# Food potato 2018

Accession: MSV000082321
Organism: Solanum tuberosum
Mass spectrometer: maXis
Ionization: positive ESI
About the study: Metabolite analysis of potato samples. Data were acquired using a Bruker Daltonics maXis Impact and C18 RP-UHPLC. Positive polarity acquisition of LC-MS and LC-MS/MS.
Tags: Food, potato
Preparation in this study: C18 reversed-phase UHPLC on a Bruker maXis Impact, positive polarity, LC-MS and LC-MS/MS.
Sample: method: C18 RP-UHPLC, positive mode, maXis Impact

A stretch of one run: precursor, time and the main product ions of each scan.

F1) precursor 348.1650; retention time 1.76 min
85.0275 [76]; 119.0501 [172]; 123.0449 [111];
138.0549 [188]; 151.0744 [999]; 152.0780 [131];
154.0851 [109]; 165.0593 [50]; 166.0511 [71];
198.1147 [51]; 222.1139 [96]

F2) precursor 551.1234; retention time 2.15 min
135.0435 [85]; 145.0287 [86]; 163.0381 [999];
164.0420 [84]; 231.0168 [64]; 255.0188 [36];
273.0282 [82]; 374.0704 [33]; 387.0617 [37];
393.0468 [62]; 405.0670 [47]; 411.0609 [178];
429.0707 [170]; 430.0727 [35]

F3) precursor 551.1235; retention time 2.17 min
135.0461 [60]; 145.0298 [65]; 163.0385 [999];
164.0409 [117]; 185.0122 [30]; 255.0175 [37];
273.0261 [77]; 341.0501 [32]; 393.0517 [60];
405.0655 [61]; 411.0595 [162]; 429.0711 [133];
430.0737 [31]

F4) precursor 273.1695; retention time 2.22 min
84.0816 [56]; 112.1122 [98]; 123.0437 [999];
124.0464 [123]; 126.1258 [112]; 129.1376 [36];
131.0465 [33]; 137.0587 [53]; 165.0548 [82];
222.1118 [151]; 236.1267 [80]

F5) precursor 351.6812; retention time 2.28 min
110.0711 [95]; 117.0331 [50]; 129.1033 [32];
135.0443 [183]; 136.0741 [223]; 145.0271 [165];
156.0769 [209]; 163.0385 [999]; 177.0532 [58];
207.1149 [48]

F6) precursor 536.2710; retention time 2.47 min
129.0990 [52]; 131.0489 [44]; 145.0271 [116];
157.0601 [45]; 169.1333 [47]; 175.0701 [34];
175.1219 [36]; 177.0532 [999]; 178.0579 [106];
203.0639 [53]; 249.1565 [59]; 321.0933 [80];
339.1066 [67]; 354.2101 [53]; 357.6976 [39];
371.2356 [41]

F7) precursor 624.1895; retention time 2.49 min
124.0390 [35]; 145.0270 [73]; 177.0535 [411];
178.0565 [51]; 477.9874 [36]; 540.0031 [97];
558.0139 [35]; 622.0256 [999]

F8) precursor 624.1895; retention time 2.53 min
477.9865 [42]; 540.0028 [102]; 558.0134 [33];
622.0254 [999]

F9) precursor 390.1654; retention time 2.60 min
84.0443 [112]; 120.0792 [47]; 123.0433 [373];
124.0473 [31]; 130.0489 [136]; 137.0584 [33];
155.1158 [62]; 163.0368 [50]; 165.0534 [149];
166.0839 [30]; 179.0144 [553]; 180.0185 [51];
195.0102 [38]; 203.0135 [60]; 221.0259 [42];
222.1105 [999]; 223.1133 [143]; 278.0818 [45];
292.0989 [63]; 293.1830 [83]; 310.2112 [154];
311.2119 [42]; 336.1890 [41]; 349.1579 [39];
366.1823 [89]

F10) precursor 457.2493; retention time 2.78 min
70.0663 [348]; 84.0815 [267]; 86.0965 [459];
110.0698 [150]; 120.0783 [123]; 129.1008 [999];
136.0741 [308]; 177.0527 [287]; 183.1474 [333];
185.1638 [679]; 211.1418 [134]; 213.1570 [202];
226.1158 [278]; 230.0754 [201]; 244.1266 [182];
247.1263 [118]; 254.1139 [145]; 272.1223 [125];
313.1485 [259]; 325.6770 [175]; 326.1777 [117];
341.1428 [427]; 343.1957 [139]; 344.1804 [196];
358.1698 [450]; 386.1614 [144]; 412.2198 [119];
455.2223 [146]

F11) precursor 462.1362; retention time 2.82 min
117.0324 [35]; 124.0382 [328]; 129.1011 [44];
145.0273 [347]; 146.0293 [34]; 149.0592 [36];
177.0531 [999]; 178.0560 [110]; 187.1409 [34];
321.0949 [49]

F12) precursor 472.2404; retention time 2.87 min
123.0428 [76]; 147.0422 [80]; 163.0374 [431];
164.0403 [33]; 165.0527 [60]; 222.1099 [999];
223.1131 [132]; 234.1108 [107]; 239.1376 [50];
293.1828 [156]; 294.1851 [39]; 310.2099 [207];
311.2130 [39]; 472.2407 [536]

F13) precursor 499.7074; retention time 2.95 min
84.0446 [89]; 123.0426 [512]; 129.1009 [97];
129.1354 [56]; 130.0480 [217]; 136.0736 [86];
155.0797 [58]; 163.0358 [58]; 165.0522 [130];
179.0133 [96]; 195.0087 [77]; 199.0686 [79];
222.1099 [999]; 223.1129 [126]; 252.0674 [54];
254.0829 [50]; 293.1827 [389]; 294.1851 [66];
310.2119 [53]; 354.1543 [64]; 367.2695 [60];
375.1606 [80]; 375.6633 [48]; 376.1688 [68];
398.1295 [52]; 462.1910 [161]; 462.6947 [76];
463.2008 [157]

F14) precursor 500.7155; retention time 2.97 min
84.0444 [47]; 112.0384 [35]; 123.0426 [519];
124.0457 [44]; 129.1376 [41]; 130.0488 [204];
137.0582 [35]; 165.0527 [123]; 179.0140 [385];
180.0172 [44]; 195.0082 [64]; 203.0134 [38];
221.0242 [60]; 222.1100 [999]; 223.1130 [137];
254.0817 [35]; 278.0812 [60]; 293.1828 [539];
294.1456 [46]; 294.1864 [96]; 349.1549 [80];
367.2669 [33]; 376.1685 [102]; 376.6708 [55];
436.1957 [47]; 463.1998 [174]; 463.7019 [105];
464.2017 [42]

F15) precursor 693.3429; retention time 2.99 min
123.0432 [19]; 129.1010 [19]; 130.0481 [20];
136.0751 [12]; 207.0621 [17]; 222.1104 [203];
223.1117 [20]; 293.1834 [97]; 294.1835 [13];
376.1676 [16]; 376.6731 [13]; 384.1412 [10];
401.1671 [12]; 436.1962 [14]; 455.2148 [52];
456.2178 [16]; 463.2011 [21]; 463.6973 [14];
472.2380 [15]; 473.2228 [9]; 500.7143 [28];
501.2149 [9]; 531.3128 [19]; 587.2870 [9];
675.3320 [18]; 676.3240 [10]; 691.3287 [38];
693.3427 [999]

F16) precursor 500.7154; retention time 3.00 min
84.0445 [95]; 123.0428 [929]; 124.0458 [77];
129.1373 [72]; 130.0482 [314]; 165.0529 [137];
179.0139 [349]; 195.0087 [71]; 221.0244 [56];
222.1099 [999]; 223.1133 [132]; 252.0663 [52];
254.0817 [156]; 262.1116 [65]; 278.0815 [188];
293.1828 [611]; 294.1449 [98]; 294.1856 [117];
323.1391 [58]; 325.1542 [87]; 349.1537 [158];
376.1685 [121]; 376.6697 [63]; 398.1347 [81];
436.1941 [71]; 463.2001 [188]; 463.7015 [117];
469.2054 [57]

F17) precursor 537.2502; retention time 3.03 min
84.0801 [40]; 86.0966 [147]; 102.0541 [39];
120.0797 [431]; 121.0836 [41]; 129.0996 [53];
136.0730 [34]; 148.0588 [146]; 186.0884 [70];
204.0990 [73]; 231.1095 [350]; 232.1115 [47];
233.1634 [85]; 234.1663 [33]; 249.1208 [999];
250.1233 [172]; 259.1031 [118]; 261.1418 [415];
262.1447 [75]; 277.1150 [399]; 278.1195 [86];
390.2003 [36]; 535.2805 [85]; 537.2491 [30]

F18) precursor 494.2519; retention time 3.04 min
84.0803 [173]; 86.0954 [148]; 110.0694 [238];
119.0472 [269]; 123.0431 [656]; 129.1017 [426];
130.0470 [184]; 133.0638 [171]; 136.0734 [152];
137.0577 [999]; 147.0421 [301]; 149.0577 [232];
150.0650 [233]; 161.0564 [205]; 162.0200 [164];
162.0655 [611]; 177.0328 [197]; 179.0674 [215];
193.0460 [283]; 219.0632 [427]; 222.1087 [665];
293.0789 [258]; 293.1836 [396]; 310.0798 [169];
323.0868 [605]; 324.0898 [174]; 325.1037 [285];
426.1500 [220]

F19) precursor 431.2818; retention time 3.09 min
72.0811 [143]; 101.0701 [31]; 120.0792 [45];
128.1058 [123]; 129.1016 [110]; 132.1016 [52];
136.0739 [38]; 138.0875 [32]; 155.1165 [78];
173.1263 [999]; 174.1294 [115]; 177.0515 [41];
183.1101 [489]; 184.1129 [64]; 201.1209 [404];
202.1224 [39]; 231.1671 [202]; 282.1772 [131]

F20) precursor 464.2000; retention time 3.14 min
76.0209 [102]; 86.0970 [116]; 110.0701 [86];
116.0159 [98]; 120.0793 [250]; 129.0642 [67];
129.1018 [180]; 130.0476 [337]; 131.0444 [87];
136.0742 [302]; 139.1099 [907]; 140.1124 [126];
142.0294 [82]; 144.0097 [128]; 145.0268 [294];
162.0195 [491]; 173.1259 [150]; 177.0320 [454];
177.0526 [999]; 178.0569 [126]; 179.0459 [438];
196.1136 [289]; 214.1223 [103]; 231.0391 [70];
233.0561 [180]; 299.1400 [169]; 308.0866 [121];
346.1138 [81]

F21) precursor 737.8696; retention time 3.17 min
86.0955 [49]; 120.0788 [147]; 129.1001 [125];
133.0577 [40]; 136.0763 [41]; 157.0947 [38];
171.1107 [59]; 189.0851 [39]; 199.1053 [62];
213.0850 [58]; 216.0944 [276]; 217.1299 [83];
230.1098 [999]; 231.1139 [105]; 245.1232 [119];
329.1383 [54]; 329.1784 [118]; 346.1790 [38];
427.1556 [70]; 493.2524 [39]; 567.2789 [48];
609.3226 [39]; 623.3186 [51]; 664.3389 [59];
664.8419 [45]; 684.3932 [53]; 729.8519 [38];
737.8711 [489]

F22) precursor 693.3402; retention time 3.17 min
221.1238 [45]; 222.1091 [999]; 223.1127 [134];
293.1815 [609]; 294.1853 [94]; 457.2268 [109];
458.2308 [32]; 474.2537 [76]; 513.3004 [79];
531.3104 [170]; 532.3136 [43]; 677.3434 [32];
678.3303 [37]; 691.3262 [64]; 693.3410 [251]

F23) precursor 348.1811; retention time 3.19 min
112.1104 [56]; 123.0421 [999]; 124.0454 [80];
129.1365 [54]; 137.0576 [51]; 165.0521 [118];
222.1087 [760]; 223.1122 [97]; 293.1816 [278];
294.1844 [48]

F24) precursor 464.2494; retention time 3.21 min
76.0218 [74]; 110.0697 [130]; 116.0135 [56];
120.0783 [176]; 129.0643 [63]; 129.1004 [183];
130.0471 [235]; 131.0436 [62]; 136.0729 [167];
139.1089 [999]; 140.1119 [94]; 142.0294 [84];
143.1161 [225]; 144.0091 [94]; 156.0743 [232];
162.0192 [555]; 170.0241 [59]; 171.1091 [141];
177.0309 [243]; 179.0459 [597]; 181.0413 [66];
196.1107 [93]; 200.0993 [134]; 233.0553 [203];
245.0569 [63]; 291.0595 [52]; 299.1346 [53];
308.0868 [155]

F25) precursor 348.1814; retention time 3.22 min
112.1105 [55]; 123.0422 [999]; 124.0455 [75];
129.1368 [49]; 137.0578 [47]; 165.0518 [122];
222.1089 [731]; 223.1123 [95]; 293.1815 [246];
294.1852 [43]

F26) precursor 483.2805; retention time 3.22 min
70.0660 [78]; 84.0800 [62]; 102.0538 [81];
126.0529 [180]; 129.1003 [445]; 132.0994 [50];
144.0630 [87]; 169.1306 [999]; 170.1340 [119];
171.0739 [154]; 173.1258 [63]; 189.0840 [175];
197.1254 [456]; 198.1285 [60]; 199.0694 [79];
217.0775 [56]; 226.1511 [529]; 227.1537 [65];
231.1667 [97]; 254.1454 [89]; 296.1193 [121];
325.2181 [85]; 328.2182 [652]; 329.2220 [138];
353.2126 [77]; 375.2454 [72]; 422.2687 [93];
456.3139 [92]

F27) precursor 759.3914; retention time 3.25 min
84.0798 [86]; 120.0789 [117]; 129.0994 [341];
136.0735 [96]; 147.0740 [157]; 183.1440 [145];
199.1055 [92]; 211.1391 [104]; 227.0985 [307];
244.1264 [81]; 246.1408 [132]; 296.1938 [188];
326.1677 [160]; 340.1816 [140]; 341.1395 [103];
358.1703 [167]; 502.2921 [87]; 556.3129 [127];
627.8178 [82]; 636.8246 [144]; 637.3189 [86];
683.3294 [107]; 686.3594 [137]; 686.8556 [76];
701.8245 [251]; 702.3290 [78]; 736.3901 [79];
759.3882 [999]

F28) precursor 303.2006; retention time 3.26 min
72.0807 [134]; 84.0796 [238]; 86.0978 [74];
103.0523 [52]; 120.0793 [999]; 121.0795 [93];
129.1000 [638]; 130.0852 [62]; 147.1087 [72];
177.0526 [43]; 219.1460 [53]; 229.1503 [105];
233.1614 [95]; 246.1766 [123]

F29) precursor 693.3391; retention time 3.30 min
86.0960 [16]; 112.1114 [13]; 129.0991 [39];
163.0357 [30]; 169.1330 [18]; 197.1244 [17];
220.0923 [67]; 221.0977 [12]; 221.1239 [14];
222.1087 [369]; 223.1115 [45]; 226.1505 [14];
291.1646 [31]; 293.1811 [298]; 294.1848 [52];
310.2060 [19]; 455.2122 [21]; 457.2245 [16];
472.2421 [14]; 475.2552 [11]; 511.2837 [24];
513.3016 [16]; 529.2936 [43]; 530.2953 [12];
531.3096 [173]; 532.3126 [49]; 691.3231 [70];
693.3395 [999]

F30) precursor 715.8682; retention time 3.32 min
86.0959 [277]; 120.0797 [114]; 129.0663 [114];
129.1002 [186]; 147.0737 [119]; 157.1315 [999];
158.1359 [106]; 169.1291 [156]; 172.0689 [554];
184.0711 [118]; 185.1250 [428]; 211.1407 [130];
215.1102 [118]; 243.1062 [436]; 299.1695 [208];
311.1638 [108]; 313.1443 [128]; 314.1424 [294];
356.1884 [261]; 399.2303 [225]; 427.2247 [140];
530.2981 [127]; 623.8110 [140]; 624.3068 [122];
677.3665 [154]; 678.3687 [106]; 707.3605 [125];
715.8663 [191]

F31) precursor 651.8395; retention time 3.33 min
86.0955 [235]; 110.0701 [357]; 120.0780 [268];
129.1011 [547]; 136.0705 [193]; 157.1312 [999];
171.1479 [119]; 172.0689 [329]; 183.1461 [210];
184.0722 [108]; 185.1256 [368]; 215.1124 [129];
223.1157 [95]; 226.0829 [115]; 243.1044 [388];
299.1674 [155]; 300.1248 [103]; 300.1622 [132];
311.1661 [139]; 314.1431 [173]; 337.1001 [463];
356.1855 [197]; 385.2198 [96]; 399.2286 [104];
402.2407 [114]; 549.3107 [241]; 648.8387 [134];
649.3344 [172]

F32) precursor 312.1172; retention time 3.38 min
89.0372 [40]; 105.0308 [46]; 117.0315 [287];
134.0282 [43]; 145.0252 [999]; 146.0297 [127];
149.0563 [450]; 177.0508 [910]; 178.0530 [84]

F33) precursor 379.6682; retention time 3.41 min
84.0436 [85]; 84.0798 [102]; 86.0958 [37];
93.0437 [43]; 102.0527 [92]; 104.0506 [154];
110.0692 [999]; 111.0722 [56]; 120.0790 [377];
129.0991 [159]; 146.0596 [141]; 155.0882 [44];
156.0716 [46]; 166.0840 [47]; 167.0776 [49];
176.1133 [176]; 177.1158 [36]; 202.1055 [143];
223.1536 [56]; 231.1178 [235]; 232.1223 [42];
241.0846 [43]; 247.1226 [77]; 251.1423 [37];
257.1096 [37]; 258.0927 [111]; 275.1176 [177];
370.1915 [44]

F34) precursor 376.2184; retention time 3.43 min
61.0113 [42]; 86.0954 [270]; 98.0942 [84];
102.0524 [46]; 104.0505 [423]; 110.0690 [221];
120.0781 [784]; 121.0810 [39]; 124.1092 [117];
129.0977 [63]; 132.0454 [54]; 132.0976 [40];
143.1151 [40]; 169.1292 [148]; 172.1115 [993];
173.1152 [128]; 174.1076 [35]; 176.1152 [59];
217.1314 [999]; 218.1329 [113]; 219.1334 [61];
231.1183 [60]; 245.1265 [68]; 245.1799 [138];
258.0920 [42]; 263.1323 [82]; 275.1194 [54];
279.1642 [50]

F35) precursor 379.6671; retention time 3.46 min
72.0798 [135]; 84.0438 [115]; 86.0948 [565];
102.0520 [114]; 103.0536 [46]; 104.0508 [159];
110.0681 [999]; 111.0722 [70]; 120.0784 [584];
121.0813 [88]; 129.0983 [172]; 146.0582 [118];
166.0821 [121]; 176.1143 [223]; 185.1599 [561];
202.1047 [117]; 213.1546 [60]; 214.1032 [78];
223.1494 [68]; 231.1180 [288]; 232.1237 [54];
240.1278 [51]; 247.1230 [163]; 251.1452 [82];
257.1123 [46]; 258.0930 [126]; 265.1490 [80];
275.1178 [152]

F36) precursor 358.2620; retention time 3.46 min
70.0646 [45]; 84.0793 [50]; 86.0952 [999];
99.0418 [44]; 110.0701 [46]; 115.0365 [72];
120.0773 [156]; 123.1110 [64]; 129.0983 [118];
132.0969 [87]; 143.0922 [64]; 145.0242 [148];
145.0464 [93]; 150.0278 [48]; 159.0612 [81];
176.0899 [43]; 177.0492 [108]; 178.0558 [51];
199.1758 [430]; 202.1011 [160]; 216.1169 [206];
217.1215 [45]; 227.1704 [67]; 245.1781 [207]

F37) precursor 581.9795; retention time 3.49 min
84.0798 [139]; 86.0954 [228]; 120.0779 [165];
129.0991 [999]; 130.0468 [266]; 147.0726 [377];
183.1449 [122]; 185.1603 [408]; 201.1184 [269];
207.1079 [139]; 213.1542 [140]; 229.1130 [146];
276.1640 [203]; 298.1326 [123]; 316.1429 [123];
325.6713 [112]; 326.1640 [271]; 334.1845 [129];
341.1382 [145]; 358.1643 [245]; 376.7287 [132];
448.2380 [128]; 456.2714 [144]; 491.2508 [213];
502.2871 [199]; 553.2855 [118]; 570.3119 [871];
571.3142 [260]

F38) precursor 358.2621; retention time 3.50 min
84.0782 [89]; 86.0954 [999]; 87.0974 [85];
102.0517 [57]; 102.0918 [58]; 120.0743 [69];
123.1099 [53]; 129.0985 [51]; 143.0904 [127];
145.0453 [63]; 163.0699 [66]; 199.1762 [559];
202.1006 [128]; 216.1150 [210]; 217.1308 [68];
227.1767 [87]; 245.1763 [72]

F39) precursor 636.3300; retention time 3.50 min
70.0642 [126]; 84.0788 [156]; 86.0945 [277];
120.0786 [332]; 129.0991 [999]; 130.0465 [287];
136.0718 [120]; 147.0715 [359]; 183.1094 [110];
183.1462 [130]; 185.1591 [103]; 201.1195 [312];
207.1077 [123]; 222.1028 [113]; 228.1240 [109];
229.1128 [128]; 246.1391 [104]; 276.1649 [139];
293.1814 [191]; 316.1407 [107]; 326.1649 [156];
357.1758 [101]; 363.1945 [116]; 374.1948 [129];
415.7320 [111]; 487.2354 [109]; 502.2899 [115];
570.3134 [228]

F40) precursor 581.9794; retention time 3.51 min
84.0797 [168]; 86.0951 [267]; 120.0778 [166];
129.0990 [999]; 130.0466 [264]; 147.0728 [361];
183.1445 [127]; 185.1603 [381]; 201.1184 [280];
207.1075 [137]; 213.1543 [127]; 229.1124 [147];
276.1640 [202]; 298.1323 [137]; 313.1425 [115];
316.1426 [110]; 326.1644 [272]; 334.1844 [108];
341.1382 [153]; 358.1643 [239]; 376.7275 [108];
456.2711 [145]; 485.2249 [119]; 491.2499 [197];
502.2868 [157]; 553.2853 [105]; 570.3113 [752];
571.3138 [228]

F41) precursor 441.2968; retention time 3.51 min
72.0803 [37]; 86.0951 [268]; 116.0677 [365];
185.1603 [999]; 186.1636 [106]; 213.1545 [604];
214.1580 [84]; 229.1487 [284]; 230.1516 [30];
326.2379 [32]

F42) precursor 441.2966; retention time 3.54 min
72.0803 [37]; 86.0952 [330]; 116.0679 [397];
117.0704 [32]; 185.1599 [999]; 186.1634 [113];
213.1540 [550]; 214.1572 [65]; 229.1492 [277];
230.1512 [34]

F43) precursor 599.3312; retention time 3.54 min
84.0806 [41]; 86.0945 [121]; 129.0992 [157];
136.0723 [36]; 173.1241 [553]; 174.1259 [48];
187.1029 [999]; 188.1077 [86]; 201.1187 [90];
287.0916 [109]; 300.1856 [39]; 316.1419 [33];
372.1807 [49]; 384.2888 [40]; 400.1721 [41];
412.2835 [63]; 469.1916 [70]; 487.2034 [62];
585.2841 [66]; 586.2884 [31]

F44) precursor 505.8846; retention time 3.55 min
84.0799 [154]; 86.0948 [169]; 102.0526 [114];
104.0510 [150]; 110.0683 [525]; 120.0770 [256];
129.0987 [564]; 136.0722 [163]; 146.0591 [231];
147.1129 [208]; 156.0726 [148]; 176.1143 [77];
184.0704 [71]; 191.1380 [999]; 192.1426 [106];
200.1348 [93]; 211.1604 [87]; 222.1080 [110];
231.0943 [79]; 231.1181 [132]; 233.1254 [76];
247.1222 [77]; 253.1223 [87]; 259.0845 [69];
275.1158 [132]; 309.0701 [88]; 350.1699 [118];
394.1671 [94]

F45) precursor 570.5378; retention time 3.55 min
86.0954 [246]; 110.0683 [194]; 120.0771 [428];
129.0988 [248]; 136.0716 [422]; 147.0726 [83];
169.1290 [130]; 173.1246 [110]; 183.1082 [97];
197.1234 [96]; 201.1180 [176]; 207.1068 [110];
310.1058 [85]; 346.7052 [280]; 347.2071 [147];
350.1302 [112]; 360.7039 [125]; 437.1547 [114];
446.7245 [999]; 447.2269 [336]; 447.7266 [112];
456.2110 [77]; 470.2595 [216]; 489.2665 [129];
489.7681 [82]; 503.2671 [206]; 503.7637 [87];
555.3486 [91]

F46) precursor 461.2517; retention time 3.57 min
84.0798 [226]; 86.0953 [174]; 120.0782 [263];
129.0994 [999]; 130.0999 [82]; 136.0723 [318];
141.0649 [45]; 143.1121 [54]; 144.0759 [54];
153.1002 [55]; 171.1122 [75]; 187.1394 [134];
197.1246 [83]; 199.1021 [165]; 215.1344 [50];
216.1252 [76]; 219.1428 [92]; 227.0957 [126];
237.1270 [52]; 245.1784 [100]; 247.1348 [59];
270.1747 [63]; 284.1176 [68]; 285.1200 [46];
292.1597 [114]; 359.1880 [49]; 366.2304 [45];
371.1450 [53]

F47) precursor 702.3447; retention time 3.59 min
129.0986 [471]; 130.0458 [156]; 147.0729 [501];
183.1442 [543]; 185.0505 [187]; 201.1176 [108];
202.0766 [148]; 211.1381 [171]; 213.0453 [165];
229.1130 [113]; 230.0708 [793]; 246.1382 [188];
276.1655 [161]; 298.1298 [125]; 299.1274 [121];
316.1422 [108]; 326.1635 [999]; 327.1236 [324];
327.1674 [172]; 491.2498 [189]; 502.2832 [249];
538.2024 [123]; 555.2300 [190]; 587.8127 [564];
588.3146 [389]; 588.8165 [167]; 590.3138 [115];
649.3495 [167]

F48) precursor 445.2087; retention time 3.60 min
70.0647 [140]; 84.0780 [104]; 86.0943 [373];
103.0520 [126]; 110.0689 [999]; 119.0454 [81];
120.0779 [945]; 121.0810 [122]; 128.1006 [80];
129.1001 [178]; 132.0992 [91]; 136.0728 [286];
143.1145 [122]; 166.0798 [87]; 173.1245 [740];
181.1028 [105]; 185.1599 [177]; 186.1228 [134];
199.1746 [196]; 201.1163 [123]; 209.0933 [105];
213.1565 [87]; 219.1289 [119]; 253.0863 [468];
263.1325 [280]; 338.1747 [140]; 350.0983 [146];
422.1937 [164]

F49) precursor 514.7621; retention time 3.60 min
84.0799 [68]; 86.0941 [101]; 110.0689 [66];
120.0749 [105]; 129.0981 [210]; 132.0952 [30];
135.0396 [54]; 136.0721 [148]; 145.0253 [100];
163.0350 [999]; 164.0389 [73]; 183.1434 [68];
184.0689 [31]; 185.1646 [41]; 199.1734 [44];
201.1196 [52]; 222.1036 [32]; 326.1635 [74];
327.1991 [39]; 471.2423 [50]; 507.2373 [32]

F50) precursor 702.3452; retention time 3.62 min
70.0650 [208]; 120.0775 [185]; 129.0986 [664];
130.0476 [297]; 136.0731 [193]; 147.0715 [500];
183.1438 [598]; 185.0506 [169]; 187.1398 [218];
202.0775 [221]; 211.1389 [207]; 213.0446 [215];
229.1111 [166]; 230.0713 [962]; 245.1790 [183];
276.1624 [187]; 326.1620 [999]; 327.1228 [374];
327.1660 [263]; 344.1530 [271]; 356.1851 [155];
362.1615 [221]; 363.1772 [166]; 502.2838 [215];
555.2248 [205]; 587.8108 [454]; 588.3133 [419];
649.3536 [182]

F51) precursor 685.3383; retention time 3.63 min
86.0954 [86]; 110.0691 [39]; 120.0780 [32];
129.0998 [84]; 136.0717 [406]; 182.0772 [34];
191.0718 [32]; 199.1754 [84]; 200.1331 [46];
227.1696 [60]; 228.1293 [34]; 233.0856 [178];
250.1119 [121]; 261.0789 [146]; 278.1061 [999];
279.1098 [144]; 341.2133 [50]; 346.1663 [93];
363.1925 [44]; 373.1783 [36]; 391.1890 [408];
392.1899 [85]; 459.2508 [49]; 476.2750 [31];
504.2714 [57]; 636.2618 [31]; 685.3322 [32]
